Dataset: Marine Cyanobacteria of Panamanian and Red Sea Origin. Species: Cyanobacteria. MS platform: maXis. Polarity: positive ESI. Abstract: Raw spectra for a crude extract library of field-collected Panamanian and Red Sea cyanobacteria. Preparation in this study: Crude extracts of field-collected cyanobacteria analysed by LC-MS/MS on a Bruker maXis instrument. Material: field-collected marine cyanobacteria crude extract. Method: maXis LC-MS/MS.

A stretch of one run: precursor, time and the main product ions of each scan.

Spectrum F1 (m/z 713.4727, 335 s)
[137.0964, 33]
[225.1566, 21]
[415.6701, 21]
[499.3320, 34]
[525.3432, 23]
[525.7876, 25]
[541.3709, 37]
[542.3733, 21]
[557.3637, 142]
[558.3696, 89]
[559.3831, 24]
[571.3851, 64]
[573.3979, 24]
[574.3975, 28]
[575.7973, 21]
[582.3420, 21]
[711.4860, 31]
[713.4803, 999]

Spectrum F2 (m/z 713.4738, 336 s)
[353.2122, 10]
[383.2397, 9]
[465.3199, 13]
[483.3279, 8]
[497.3449, 14]
[499.3237, 38]
[500.3242, 21]
[541.3740, 13]
[542.3738, 14]
[557.3647, 124]
[558.3702, 35]
[571.3843, 38]
[572.3883, 28]
[665.4576, 14]
[681.4588, 8]
[711.4574, 9]
[711.4936, 12]
[713.4812, 999]

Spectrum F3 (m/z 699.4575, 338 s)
[111.0786, 71]
[137.0981, 111]
[149.1313, 70]
[163.1076, 75]
[239.1642, 79]
[257.1893, 74]
[276.1896, 70]
[358.2160, 60]
[363.2525, 120]
[448.3232, 94]
[491.2831, 60]
[512.3731, 65]
[544.3956, 70]
[640.4835, 94]
[665.2241, 66]
[672.5169, 65]
[697.4434, 72]
[699.4661, 999]

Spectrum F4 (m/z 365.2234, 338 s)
[119.0954, 88]
[137.0958, 111]
[167.0753, 129]
[181.0530, 123]
[188.0865, 90]
[195.1228, 153]
[199.0638, 92]
[217.0731, 245]
[239.1326, 96]
[247.1493, 108]
[278.1618, 216]
[291.1794, 131]
[307.1823, 91]
[336.2020, 102]
[349.2146, 153]
[350.7259, 92]
[353.1823, 108]
[365.2272, 999]

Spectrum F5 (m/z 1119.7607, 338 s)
[186.1145, 303]
[227.1723, 126]
[283.2001, 130]
[284.1989, 122]
[412.2811, 999]
[413.2816, 278]
[563.3779, 167]
[570.8528, 117]
[571.3564, 104]
[578.3896, 282]
[579.3929, 162]
[691.4675, 194]
[749.5171, 312]
[1102.7472, 268]
[1103.7502, 223]
[1116.7651, 180]
[1117.7611, 217]
[1119.7595, 181]

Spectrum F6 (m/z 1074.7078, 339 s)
[158.1166, 47]
[186.1114, 205]
[282.1814, 60]
[285.1800, 116]
[296.1973, 70]
[395.2650, 79]
[398.2647, 999]
[399.2682, 334]
[400.2687, 59]
[564.3743, 336]
[565.3784, 137]
[677.4586, 196]
[678.4581, 94]
[693.4548, 196]
[694.4520, 70]
[905.6062, 59]
[906.6099, 70]
[1074.7104, 230]

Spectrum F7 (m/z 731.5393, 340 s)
[137.0949, 136]
[156.1078, 69]
[223.1484, 81]
[253.1354, 73]
[300.1964, 73]
[389.2662, 77]
[448.2106, 69]
[472.3166, 88]
[504.3452, 76]
[537.3719, 70]
[571.8521, 99]
[575.3486, 77]
[600.4222, 105]
[615.3924, 68]
[696.5060, 69]
[727.5132, 364]
[728.5193, 239]
[729.4736, 999]

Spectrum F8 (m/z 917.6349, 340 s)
[186.1114, 164]
[330.2131, 157]
[346.2020, 241]
[388.7189, 164]
[394.7375, 254]
[408.7489, 162]
[464.2965, 244]
[479.7838, 180]
[486.3031, 170]
[563.8364, 352]
[564.3405, 182]
[564.8572, 151]
[570.8508, 999]
[571.3505, 955]
[571.8502, 619]
[584.3207, 185]
[883.6318, 182]
[914.6735, 170]

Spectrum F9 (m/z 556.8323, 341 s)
[158.1148, 154]
[159.1140, 132]
[186.1113, 691]
[187.1190, 181]
[196.1311, 225]
[398.2645, 198]
[412.2776, 317]
[413.2832, 294]
[413.7744, 158]
[425.2451, 154]
[450.2879, 181]
[450.8106, 388]
[451.3127, 477]
[451.8161, 200]
[471.3072, 414]
[471.8040, 291]
[472.2953, 305]
[556.8369, 999]

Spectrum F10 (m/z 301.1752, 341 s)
[123.0761, 78]
[143.0826, 59]
[144.0855, 53]
[261.0798, 68]
[265.0953, 83]
[265.2412, 53]
[282.2777, 600]
[283.2849, 103]
[301.1775, 999]

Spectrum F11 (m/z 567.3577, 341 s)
[158.1175, 209]
[168.1047, 337]
[186.1109, 650]
[296.1928, 162]
[323.7010, 162]
[330.2100, 385]
[344.2089, 222]
[411.2234, 182]
[415.7625, 151]
[482.2834, 150]
[484.2683, 162]
[486.2946, 189]
[563.8429, 799]
[564.3454, 999]
[564.8436, 584]
[565.3416, 228]
[565.8351, 249]
[567.3513, 255]

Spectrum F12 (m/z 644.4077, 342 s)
[100.1108, 999]
[146.1166, 189]
[184.0945, 187]
[216.1215, 196]
[284.1923, 241]
[308.1960, 356]
[311.1953, 287]
[325.7088, 428]
[343.2235, 356]
[441.2920, 194]
[535.3486, 207]
[567.3776, 293]
[592.8777, 633]
[593.3801, 245]
[593.8831, 329]
[628.3969, 630]
[628.9028, 470]
[644.4128, 991]

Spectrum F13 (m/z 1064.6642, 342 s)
[285.1725, 23]
[395.2600, 14]
[398.2673, 16]
[631.1650, 17]
[650.4184, 15]
[666.4482, 14]
[744.0372, 23]
[787.4741, 14]
[1037.6803, 15]
[1064.6711, 999]

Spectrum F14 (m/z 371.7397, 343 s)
[169.0847, 94]
[220.0923, 90]
[221.1292, 73]
[236.0920, 88]
[238.1107, 87]
[254.1010, 113]
[256.1202, 74]
[306.2015, 121]
[306.6853, 108]
[314.1886, 74]
[322.6964, 138]
[323.1521, 73]
[323.1953, 110]
[346.1757, 86]
[354.3023, 184]
[354.7210, 93]
[361.7215, 71]
[371.7411, 999]

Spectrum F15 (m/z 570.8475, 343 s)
[158.1173, 94]
[168.1037, 140]
[186.1120, 227]
[281.1861, 59]
[330.6861, 58]
[330.7192, 55]
[380.2347, 110]
[394.2422, 58]
[394.7433, 64]
[412.2764, 67]
[415.7514, 50]
[421.7514, 50]
[438.7523, 46]
[464.3012, 80]
[520.8173, 91]
[521.3246, 57]
[567.8474, 66]
[570.8497, 999]

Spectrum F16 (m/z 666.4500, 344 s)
[145.0995, 13]
[195.1353, 11]
[197.1335, 20]
[331.2273, 13]
[446.3051, 32]
[478.3313, 27]
[510.3507, 34]
[511.3710, 11]
[542.3824, 18]
[574.4131, 25]
[606.4363, 20]
[634.4264, 26]
[635.4308, 15]
[636.4436, 50]
[637.4457, 17]
[638.4561, 24]
[663.3894, 20]
[666.4545, 999]

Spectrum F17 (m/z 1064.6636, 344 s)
[164.1149, 23]
[371.7262, 23]
[398.2630, 17]
[409.2827, 16]
[550.3635, 28]
[566.3904, 15]
[726.5204, 14]
[730.5425, 16]
[1043.6948, 28]
[1064.6722, 999]

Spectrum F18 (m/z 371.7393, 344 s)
[131.0859, 68]
[137.0965, 59]
[190.1212, 61]
[238.1048, 76]
[247.1777, 56]
[256.1248, 59]
[288.1287, 54]
[292.6872, 68]
[306.6890, 155]
[311.1782, 56]
[325.6953, 81]
[338.7102, 91]
[339.2059, 85]
[339.8877, 59]
[354.2962, 230]
[354.7234, 122]
[355.2210, 73]
[371.7422, 999]

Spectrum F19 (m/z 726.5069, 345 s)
[371.7427, 7]
[595.4178, 6]
[692.4642, 10]
[694.4887, 21]
[696.4988, 17]
[697.5023, 12]
[724.4952, 112]
[726.5131, 999]

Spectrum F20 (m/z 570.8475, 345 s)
[158.1168, 77]
[168.1029, 52]
[171.1467, 35]
[186.1129, 121]
[281.1823, 35]
[365.7312, 36]
[380.2354, 39]
[380.7376, 53]
[392.1877, 28]
[394.2410, 35]
[394.7349, 30]
[412.2797, 28]
[414.2711, 50]
[486.3028, 59]
[520.8221, 30]
[521.3206, 33]
[567.3545, 54]
[570.8491, 999]

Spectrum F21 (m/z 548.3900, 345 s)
[128.1064, 93]
[156.1014, 105]
[158.1177, 175]
[183.1481, 90]
[186.1121, 754]
[187.1148, 55]
[211.1447, 129]
[225.1605, 89]
[227.1751, 60]
[281.1841, 60]
[296.1955, 76]
[318.2262, 56]
[338.2407, 163]
[398.2635, 122]
[409.2786, 102]
[412.2801, 999]
[413.2807, 249]
[522.3669, 152]

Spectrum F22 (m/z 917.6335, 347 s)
[156.1039, 244]
[186.1178, 225]
[380.2316, 251]
[386.2603, 161]
[394.2368, 410]
[415.7630, 150]
[486.2950, 316]
[506.7834, 152]
[520.8263, 197]
[540.8201, 309]
[563.8434, 403]
[564.3508, 270]
[564.8545, 247]
[570.8474, 999]
[571.3560, 598]
[571.8528, 192]
[729.4188, 157]
[883.6218, 221]

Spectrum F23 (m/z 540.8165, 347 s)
[100.1087, 124]
[156.0997, 136]
[168.1008, 133]
[172.0932, 160]
[186.1119, 999]
[187.1148, 266]
[197.1271, 161]
[211.1418, 199]
[213.1589, 137]
[281.1845, 180]
[296.1952, 377]
[312.2228, 153]
[324.2226, 185]
[338.2480, 168]
[398.2629, 743]
[399.2666, 191]
[412.2801, 562]
[540.8232, 365]

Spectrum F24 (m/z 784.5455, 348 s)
[169.1188, 31]
[284.2125, 41]
[299.1942, 25]
[555.3972, 34]
[571.3981, 44]
[573.3885, 42]
[709.4073, 40]
[713.4893, 34]
[741.4144, 29]
[751.5027, 30]
[752.5323, 89]
[753.5193, 37]
[780.4893, 35]
[781.5051, 31]
[782.5367, 674]
[782.6385, 50]
[782.9127, 27]
[784.5539, 999]

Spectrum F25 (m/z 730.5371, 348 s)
[145.1025, 120]
[171.1154, 131]
[183.1200, 143]
[214.1647, 150]
[233.1342, 133]
[274.1804, 155]
[326.2123, 128]
[359.2404, 165]
[504.3395, 251]
[536.3770, 174]
[598.3846, 137]
[600.4172, 122]
[664.4865, 128]
[696.5015, 124]
[698.5118, 131]
[726.5127, 678]
[727.5124, 999]
[728.5189, 410]

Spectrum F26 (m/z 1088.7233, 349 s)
[156.0996, 95]
[186.1124, 396]
[338.2440, 120]
[398.2652, 913]
[399.2686, 254]
[409.2845, 108]
[412.2806, 999]
[413.2826, 435]
[414.2896, 103]
[511.3524, 159]
[564.3776, 127]
[578.3917, 669]
[579.3958, 308]
[677.4575, 168]
[678.4614, 100]
[735.5012, 303]
[736.5062, 174]
[1088.7319, 170]

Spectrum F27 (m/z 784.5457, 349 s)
[131.0837, 50]
[186.1093, 126]
[189.1252, 25]
[221.1251, 34]
[227.1425, 38]
[231.1193, 35]
[377.2744, 22]
[563.8465, 26]
[570.8508, 30]
[571.3494, 34]
[572.8446, 38]
[573.3826, 46]
[622.1338, 34]
[713.4682, 25]
[753.5390, 38]
[755.5410, 22]
[782.5358, 834]
[784.5519, 999]

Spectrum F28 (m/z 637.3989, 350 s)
[100.1112, 999]
[150.0913, 325]
[156.1004, 231]
[183.1511, 290]
[211.1448, 276]
[311.1954, 254]
[318.6982, 291]
[319.2063, 268]
[325.7100, 368]
[434.2804, 225]
[553.3576, 230]
[567.3746, 254]
[585.8738, 518]
[586.3737, 245]
[621.3930, 833]
[621.8949, 517]
[622.3954, 243]
[637.4003, 986]

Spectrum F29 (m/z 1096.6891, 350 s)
[156.1021, 47]
[186.1115, 154]
[187.1165, 49]
[299.1948, 84]
[338.2441, 72]
[409.2796, 60]
[412.2805, 999]
[413.2818, 81]
[525.3607, 76]
[578.3904, 306]
[579.3920, 54]
[622.4161, 53]
[691.4766, 88]
[749.5184, 181]
[750.5219, 54]
[820.5428, 46]
[933.6390, 47]
[1096.6960, 210]

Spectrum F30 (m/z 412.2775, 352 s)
[95.0829, 56]
[104.0619, 55]
[105.0666, 111]
[129.0807, 56]
[133.0996, 58]
[139.0689, 55]
[158.1176, 367]
[159.1189, 81]
[186.1113, 957]
[187.1155, 183]
[269.1909, 68]
[270.1577, 56]
[291.6809, 53]
[299.1960, 160]
[358.7015, 55]
[378.3224, 56]
[395.3334, 68]
[412.2810, 999]
